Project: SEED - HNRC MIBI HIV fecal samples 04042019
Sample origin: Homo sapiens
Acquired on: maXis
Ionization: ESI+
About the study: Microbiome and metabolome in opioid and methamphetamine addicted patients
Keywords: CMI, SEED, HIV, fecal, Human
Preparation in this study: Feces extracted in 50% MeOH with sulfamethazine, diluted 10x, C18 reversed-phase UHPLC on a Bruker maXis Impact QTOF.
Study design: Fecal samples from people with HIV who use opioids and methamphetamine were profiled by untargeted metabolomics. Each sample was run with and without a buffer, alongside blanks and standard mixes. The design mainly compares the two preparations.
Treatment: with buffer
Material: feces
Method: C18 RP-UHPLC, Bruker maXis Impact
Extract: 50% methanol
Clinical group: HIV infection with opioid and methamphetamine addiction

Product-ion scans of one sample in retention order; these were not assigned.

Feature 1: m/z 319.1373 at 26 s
(319.1365,100)
(161.0700,86)
(133.0746,35)
(121.0387,23)
(201.0730,15)
(263.1251,14)
(86.0955,12)
(162.0747,11)
(301.1254,8)
(84.0817,5)
(157.0160,5)
(317.1216,4)
(202.0802,4)
(221.1129,4)
(231.1228,4)
(164.0733,4)
(227.1058,4)
(123.0535,4)
(230.0811,4)
(106.0263,4)

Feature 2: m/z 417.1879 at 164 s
(191.1037,100)
(301.1397,67)
(217.1203,31)
(302.1444,13)
(327.1548,11)
(192.1058,10)
(205.0185,9)
(399.1764,6)
(289.1398,4)
(241.1190,4)
(417.1882,4)
(223.0263,4)
(187.0046,3)
(99.0438,3)
(174.0762,3)
(271.1300,3)
(328.1549,3)
(218.1218,2)
(351.1564,2)
(253.1201,2)
(241.0421,2)

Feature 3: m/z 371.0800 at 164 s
(205.0165,100)
(187.0065,58)
(223.0266,51)
(241.0373,17)
(206.0194,10)
(188.0093,5)
(224.0313,5)
(110.0707,4)
(84.0808,4)
(187.1118,3)
(129.0984,3)
(163.0051,3)
(130.0652,3)
(196.1416,3)
(131.0653,2)
(159.0897,2)
(211.1002,2)

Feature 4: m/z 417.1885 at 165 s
(191.1030,100)
(301.1404,57)
(217.1200,32)
(192.1042,12)
(302.1413,12)
(327.1551,10)
(205.0168,10)
(241.1189,6)
(289.1416,5)
(218.1217,5)
(399.1709,5)
(417.1862,4)
(263.1249,4)
(309.1467,3)
(253.1232,3)
(161.0692,3)
(328.1577,3)
(187.0044,3)
(223.0289,3)
(271.1303,2)
(99.0434,2)
(174.0772,2)
(307.1517,2)
(86.0961,2)
(117.0547,2)
(149.0596,2)

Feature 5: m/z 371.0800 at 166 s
(205.0158,100)
(187.0051,47)
(223.0260,25)
(206.0186,12)
(241.0380,10)
(120.0802,9)
(86.0968,7)
(188.0116,6)
(196.1443,6)
(84.0825,5)
(214.1025,5)
(129.0652,4)
(212.0336,4)

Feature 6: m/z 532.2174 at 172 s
(473.1436,100)
(474.1464,25)
(275.0908,11)
(532.2173,10)
(297.1102,5)
(342.1091,5)
(325.1073,5)
(293.0821,4)
(475.1510,4)
(143.0326,4)
(265.0862,4)
(383.1161,3)
(357.1311,3)
(319.0776,3)
(458.1279,3)
(275.0552,2)

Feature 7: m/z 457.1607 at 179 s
(191.1035,100)
(161.0216,21)
(192.1034,12)
(150.0632,7)
(174.0800,5)
(189.0169,5)
(86.0964,4)
(120.0813,3)
(163.0215,3)
(267.0628,3)
(201.1226,3)
(308.1600,3)
(147.1075,2)
(269.1485,2)
(440.1703,2)
(79.0541,2)
(186.1162,2)
(283.1163,2)

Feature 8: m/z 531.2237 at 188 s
(267.1238,100)
(265.1085,19)
(268.1259,17)
(266.1103,3)
(226.0827,3)
(237.1140,3)
(237.0764,3)

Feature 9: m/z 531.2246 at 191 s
(267.1238,100)
(268.1260,19)
(265.1080,19)
(528.3002,9)
(136.0733,4)
(249.0872,3)
(266.1151,3)
(237.0804,2)
(237.1176,2)
(531.2169,2)
(269.1205,2)
(250.0935,2)

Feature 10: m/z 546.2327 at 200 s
(487.1596,100)
(488.1635,29)
(103.0389,13)
(546.2337,6)
(427.1337,4)
(489.1638,3)
(351.0825,3)
(355.1154,3)
(383.1118,2)

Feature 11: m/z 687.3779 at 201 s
(687.3774,100)
(120.0821,3)
(155.0745,2)
(685.3081,2)
(527.2440,2)

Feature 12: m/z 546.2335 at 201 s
(487.1603,100)
(488.1616,38)
(333.0960,37)
(411.1098,34)
(225.0759,24)
(546.2321,23)
(103.0390,11)
(351.0868,9)
(412.1115,9)
(334.1005,8)
(455.1321,7)
(289.0699,7)
(383.1165,7)
(300.0613,6)
(427.1426,6)
(489.1629,6)
(226.0799,4)
(355.1163,4)
(318.0735,3)
(157.0482,3)
(488.1093,3)
(456.1389,3)
(323.0909,2)
(162.0943,2)
(384.1172,2)
(428.1382,2)

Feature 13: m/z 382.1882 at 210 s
(382.1855,100)
(334.1664,18)
(183.1436,16)
(126.0881,15)
(313.1996,15)

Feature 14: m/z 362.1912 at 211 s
(190.0981,100)
(362.1924,99)
(108.0790,77)
(191.1033,65)
(206.1192,65)
(220.0977,62)
(126.0908,59)
(218.1213,54)
(164.1190,49)
(187.1110,48)
(162.0934,45)
(359.6836,43)
(89.0586,43)

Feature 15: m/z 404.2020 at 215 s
(404.2003,100)
(206.1171,12)
(197.1143,9)
(120.0742,8)
(233.1686,8)
(180.0990,8)
(343.1210,7)

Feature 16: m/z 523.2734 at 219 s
(523.2716,100)
(89.0589,18)
(412.3215,12)
(520.2611,8)
(180.0992,8)
(520.7633,7)
(133.0862,7)
(261.1271,7)
(173.0781,7)
(521.2617,7)
(177.1113,4)
(437.2423,4)
(137.0583,4)
(120.0818,4)
(243.1216,4)
(231.1148,4)
(87.0429,4)
(86.0979,3)
(510.2858,3)
(182.0829,3)
(81.0337,3)
(233.0695,3)
(337.1393,3)
(233.1614,3)
(119.0842,3)
(107.0856,3)
(360.1584,3)
(129.1029,3)

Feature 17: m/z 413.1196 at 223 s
(413.1210,100)
(270.1256,10)
(107.0474,8)
(255.2083,6)
(126.0894,6)
(154.1200,6)
(188.0714,5)
(294.1129,5)
(368.1848,5)
(161.1322,5)

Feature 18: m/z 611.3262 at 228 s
(611.3245,100)
(608.3170,11)
(608.8160,7)
(468.2492,4)
(609.3174,4)
(89.0586,3)
(393.2086,3)
(133.0861,3)
(343.1661,2)
(344.1714,2)
(469.2531,2)
(437.2365,2)
(593.3315,2)
(349.1866,2)
(481.2622,2)
(345.1814,1)
(305.1556,1)
(177.1102,1)
(594.3341,1)
(261.1329,1)
(301.1448,1)
(87.0432,1)
(302.1462,1)
(525.2904,1)
(173.0781,1)
(486.2578,1)
(137.0584,1)
(191.1046,1)

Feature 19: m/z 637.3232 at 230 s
(633.8397,100)
(634.3396,69)
(344.1731,57)
(343.1643,21)
(637.3189,21)
(634.8418,20)
(345.1748,16)
(469.2590,14)
(635.3378,7)
(470.2628,7)
(512.2314,6)
(633.3315,5)
(510.2246,4)
(513.2415,4)
(89.0590,3)
(129.1036,3)
(346.1775,3)
(136.0728,2)
(480.2018,2)
(481.2035,2)
(133.0876,2)
(155.0690,2)
(271.1407,2)
(86.0988,2)

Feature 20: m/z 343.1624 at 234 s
(343.1638,100)
(217.0698,11)
(341.1949,9)
(297.1554,8)
(315.1640,8)
(280.1732,7)
(123.0423,5)
(341.1463,5)

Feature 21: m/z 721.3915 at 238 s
(721.3901,100)
(718.3808,10)
(718.8835,7)
(133.0861,5)
(89.0601,5)
(719.3831,4)
(177.1122,3)
(437.2327,2)
(393.2093,2)
(261.1302,2)
(349.1847,2)
(155.0725,1)
(719.8741,1)
(525.2811,1)
(129.1007,1)
(270.1277,1)
(419.2286,1)
(287.1485,1)
(438.2351,1)
(243.1184,1)
(84.0439,1)
(137.0589,1)
(481.2560,1)
(113.0601,1)
(526.2997,1)
(719.8270,1)
(131.0656,1)
(297.1099,1)

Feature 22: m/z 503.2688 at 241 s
(437.2321,100)
(209.1042,72)
(333.1830,66)
(180.1011,56)
(202.0632,47)
(501.2611,45)
(393.2109,38)
(345.1805,38)
(501.2146,33)
(261.1315,33)
(156.0705,30)
(501.5874,27)
(481.2601,25)
(273.1237,23)
(161.0612,22)
(168.1033,21)
(188.0723,21)
(215.1434,21)
(163.1480,21)
(331.1763,20)
(233.1611,19)
(345.1446,19)

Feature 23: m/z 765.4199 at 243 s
(765.4171,100)
(762.4037,10)
(133.0862,9)
(89.0604,7)
(762.9114,6)
(437.2348,5)
(763.4090,5)
(525.2848,4)
(569.3170,3)
(129.1024,3)
(177.1120,3)
(393.2116,3)
(305.1591,3)
(349.1866,2)
(180.1000,2)
(199.1037,2)
(178.1097,2)
(155.0677,2)
(409.1903,2)
(210.1144,2)
(331.1728,2)
(481.2669,2)
(287.1450,2)
(328.1643,2)
(144.0766,2)
(241.0952,2)
(327.1331,2)
(358.1542,2)

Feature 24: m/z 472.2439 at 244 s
(180.1008,100)
(347.1615,18)
(345.1419,13)
(469.3089,11)
(168.0636,10)
(303.1679,8)
(181.1059,8)
(120.0791,3)
(124.0779,3)
(346.1478,3)
(349.1612,3)
(470.3145,3)
(162.1120,3)
(162.0900,2)
(191.1047,2)
(333.1749,2)
(470.2704,2)
(166.0869,2)
(182.1051,2)
(211.0607,2)
(348.1586,2)
(351.1826,2)
(271.1011,2)

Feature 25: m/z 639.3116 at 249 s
(514.2288,100)
(389.1444,63)
(639.3112,57)
(345.1537,47)
(470.2375,31)
(180.1003,25)
(515.2325,25)
(595.3456,13)
(346.1614,11)
(224.0618,10)
(390.1467,9)
(637.3174,9)
(189.0864,8)
(512.2111,7)
(619.3235,7)
(472.2435,6)
(471.2364,6)
(212.0640,6)
(617.3435,6)
(151.0734,6)
(591.6599,6)
(126.0886,5)
(133.0864,5)
(618.3369,5)
(391.1443,5)
(596.3313,5)

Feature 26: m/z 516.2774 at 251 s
(516.2756,100)
(396.3272,28)
(397.3286,14)
(180.1008,4)
(213.1208,2)
(514.2603,2)
(301.1424,1)
(142.0237,1)
(368.3359,1)

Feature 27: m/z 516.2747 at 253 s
(516.2788,100)
(396.3253,36)
(397.3233,15)
(453.2605,11)
(513.2660,8)
(168.0995,8)
(136.0744,6)
(301.1473,6)
(180.1000,6)
(390.1646,6)
(514.1858,6)
(423.2444,5)
(514.3176,5)
(235.1065,5)
(126.0896,5)
(142.9400,4)

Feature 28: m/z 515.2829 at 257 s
(515.2817,100)
(180.1008,13)
(455.2622,9)
(191.1053,8)
(513.2891,7)
(332.1640,5)
(470.2725,5)
(497.2771,4)
(513.6079,4)
(512.3361,4)
(116.0679,4)
(369.1308,4)
(151.0747,3)

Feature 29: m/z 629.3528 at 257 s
(303.1697,100)
(304.1729,20)
(180.1015,15)
(194.1171,14)
(166.0854,9)
(627.3453,8)
(502.2491,8)
(181.1039,7)
(466.2317,4)
(485.2441,4)
(329.1447,4)
(486.2545,4)
(610.3270,4)
(611.3466,4)
(124.0770,4)
(609.3489,3)
(504.2638,3)
(136.0751,3)
(591.3265,3)
(196.0969,3)
(191.1013,3)
(164.0723,3)

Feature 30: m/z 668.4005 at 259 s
(233.1292,100)
(317.1869,64)
(650.3897,53)
(595.3488,46)
(376.2239,44)
(216.1012,43)
(358.2116,40)
(251.1394,34)
(194.1178,31)
(508.2810,31)
(234.1309,30)
(470.2599,30)
(180.1021,25)
(238.1062,22)
(334.2132,20)
(596.3580,18)
(471.2675,17)
(665.3222,17)
(303.1727,17)
(383.1978,16)
(316.1967,16)
(525.3069,15)
(345.1807,15)
(509.2836,15)
(651.3950,15)
(359.2120,14)
(204.1031,13)
(666.3218,12)

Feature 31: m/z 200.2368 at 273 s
(200.2369,100)
(116.1433,17)

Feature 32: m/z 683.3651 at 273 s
(266.1016,100)
(194.1169,40)
(303.1706,32)
(204.1022,19)
(319.2014,16)
(268.1173,15)
(267.1041,14)
(391.1852,13)
(220.0963,10)
(595.3499,8)
(293.1855,8)
(126.0906,7)
(304.1711,7)
(345.1807,6)
(333.1809,5)
(329.1820,5)
(176.1056,5)
(250.1061,5)
(195.1210,5)
(470.2609,4)
(248.0890,4)
(232.0935,4)
(631.3470,4)
(192.1004,4)
(205.1035,4)
(320.2044,3)
(168.1013,3)
(393.1994,3)

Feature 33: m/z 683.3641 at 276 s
(266.1015,100)
(303.1691,32)
(194.1172,31)
(353.2301,26)
(319.2015,20)
(391.1853,16)
(204.1020,14)
(268.1170,13)
(267.1050,12)
(220.0968,12)
(168.1017,8)
(250.1077,8)
(293.1838,8)
(126.0902,8)
(304.1705,6)
(354.2320,6)
(195.1207,5)
(320.2059,5)
(393.2031,5)
(192.1019,5)
(470.2645,5)
(631.3517,5)
(317.1817,4)
(595.3445,4)
(232.0957,4)
(222.1139,4)
(556.2703,3)
(345.1770,3)

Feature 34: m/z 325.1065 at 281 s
(179.0331,100)
(267.0645,99)
(268.0677,19)
(147.0805,9)
(189.0199,8)
(137.0234,7)
(131.0502,6)
(239.0699,6)
(199.0760,5)
(129.0679,5)
(148.0783,4)
(157.0263,4)
(211.0731,4)
(135.1124,3)

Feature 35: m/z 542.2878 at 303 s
(162.1118,100)
(483.2148,13)
(422.2436,11)
(163.1154,10)
(484.2167,5)
(339.1743,4)
(381.1839,4)
(255.1479,3)
(103.0392,2)

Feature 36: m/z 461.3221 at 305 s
(162.1122,100)
(461.3261,41)
(400.1803,12)
(163.1150,8)
(316.1589,6)
(161.1319,5)
(215.1090,4)
(95.0851,4)
(419.2169,4)

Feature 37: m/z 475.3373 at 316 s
(475.3382,100)
(473.3217,36)
(413.2331,33)
(431.2458,27)
(395.2244,21)
(449.2566,14)
(467.2698,11)
(396.2310,10)
(414.2361,6)
(457.3051,5)
(95.0880,4)

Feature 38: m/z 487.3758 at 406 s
(487.3770,100)
(485.3151,17)
(462.2907,15)
(381.2607,9)
(415.2498,9)
(433.2617,6)
(140.0664,6)
(463.3148,5)
(484.3504,5)
(189.1618,5)
(421.2687,5)

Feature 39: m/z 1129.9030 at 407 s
(359.2942,100)
(360.2975,26)
(341.2837,14)
(323.2732,4)
(342.2870,3)
(361.3008,3)
(195.1376,3)
(263.2001,3)
(249.1845,3)
(149.1320,2)
(223.1689,2)
(163.1476,2)
(177.1636,2)
(245.2259,2)
(169.1218,2)
(209.1534,2)

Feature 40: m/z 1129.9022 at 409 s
(359.2944,100)
(360.2972,26)
(341.2835,14)
(323.2736,5)
(342.2875,4)
(361.3008,3)
(195.1372,3)
(149.1320,3)
(263.1992,3)
(249.1841,3)
(223.1685,3)
(163.1474,3)
(245.2265,3)
(177.1633,2)
(209.1533,2)
(169.1216,2)
(191.1786,2)

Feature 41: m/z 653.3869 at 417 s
(653.3881,100)
(337.1823,47)
(351.2505,41)
(355.1918,27)
(338.1836,10)
(352.2525,10)
(356.1956,7)
(353.2639,5)
(323.2556,5)
(339.1857,5)
(351.1581,4)
(595.3777,4)
(335.1838,4)
(354.1968,4)
(353.1976,3)
(336.1862,3)
(373.2079,2)
(615.4407,2)
(614.4395,2)
(299.1133,2)
(500.7513,2)
(271.0822,2)
(357.2379,2)
(596.3918,1)
(632.4451,1)
(334.1839,1)
(332.1815,1)
(345.2409,1)

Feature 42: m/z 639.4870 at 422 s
(339.2202,100)
(357.2307,62)
(321.2102,35)
(639.4876,25)
(340.2250,22)
(358.2341,15)
(375.2420,12)
(337.2701,9)
(322.2135,6)
(323.2532,4)
(341.2254,4)
(345.2374,3)
(338.2739,2)
(359.2336,2)

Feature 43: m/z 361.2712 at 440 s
(361.2713,100)
(98.9748,58)
(189.1210,24)
(198.1281,22)
(159.1109,17)
(168.1174,14)
(81.0707,9)
(95.0853,8)
(202.1238,7)

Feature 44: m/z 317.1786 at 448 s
(317.1774,100)
(110.9760,6)
(97.9670,5)
(209.0856,5)
(167.0415,3)
(71.9510,3)
(227.0938,3)
(235.0709,3)

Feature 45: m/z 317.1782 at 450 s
(317.1800,100)
(95.0854,13)
(109.1007,11)
(81.0697,10)
(110.9745,9)
(97.0994,6)
(181.0497,4)
(171.0316,4)
(124.9924,4)

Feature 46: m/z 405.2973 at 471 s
(319.1949,100)
(405.2959,99)
(337.2043,60)
(403.2789,20)
(320.1985,14)
(338.2078,13)

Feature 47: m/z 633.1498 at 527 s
(633.1501,100)
(355.0707,5)
(357.0685,5)
(223.0600,3)
(225.0596,3)
(266.9998,3)
(356.0693,3)
(282.0424,3)
(358.0674,3)
(283.0435,2)
(371.1002,2)
(281.0490,2)
(373.0954,2)
(224.0647,2)
(287.0089,2)
(169.0520,1)
(286.0087,1)
(298.0805,1)
(343.0139,1)
(268.9929,1)
(184.8885,1)
(285.0127,1)
(299.0636,1)

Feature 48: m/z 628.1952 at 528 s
(355.0693,100)
(223.0631,46)
(356.0708,38)
(281.0491,28)
(267.0001,22)
(341.0140,18)
(207.0321,18)
(299.0589,16)
(225.0406,14)
(357.0649,14)
(285.0088,14)
(224.0622,13)
(625.3953,13)
(359.0248,12)
(300.0609,10)
(343.0134,9)
(73.0471,8)
(371.1026,8)
(430.0860,8)
(282.0521,7)
(358.0693,7)
(429.0868,7)
(361.0295,7)
(167.0540,6)
(268.0014,6)
(625.0787,6)
(150.0456,6)
(283.0496,6)

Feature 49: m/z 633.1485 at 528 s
(633.1489,100)
(357.0720,9)
(283.0493,4)
(225.0586,4)
(268.9923,3)
(223.0652,3)
(301.0593,3)
(287.0092,3)
(286.0063,3)
(356.0701,2)
(355.0647,2)
(610.0577,2)
(333.1209,2)
(284.8129,2)

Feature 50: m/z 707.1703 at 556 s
(707.1700,100)
(355.0682,4)
(357.0657,3)
(281.0535,3)
(223.0654,2)
(342.7750,2)
(299.0673,2)
(341.0210,2)
(284.8090,1)
(140.0684,1)
(184.8892,1)
(283.0448,1)
(356.0690,1)
(704.9330,1)

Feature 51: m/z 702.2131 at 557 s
(355.0683,100)
(359.0273,35)
(223.0637,29)
(341.0197,26)
(299.0619,25)
(356.0717,25)
(371.1044,20)
(267.0014,18)
(343.0165,18)
(430.0899,17)
(373.1071,17)
(184.8869,17)
(342.0156,16)
(207.0315,15)
(285.0064,15)
(372.1042,15)
(281.0474,15)
(224.0634,15)
(284.8133,14)
(357.0689,11)
(534.5214,11)
(281.0223,11)
(286.0089,11)
(358.0716,11)
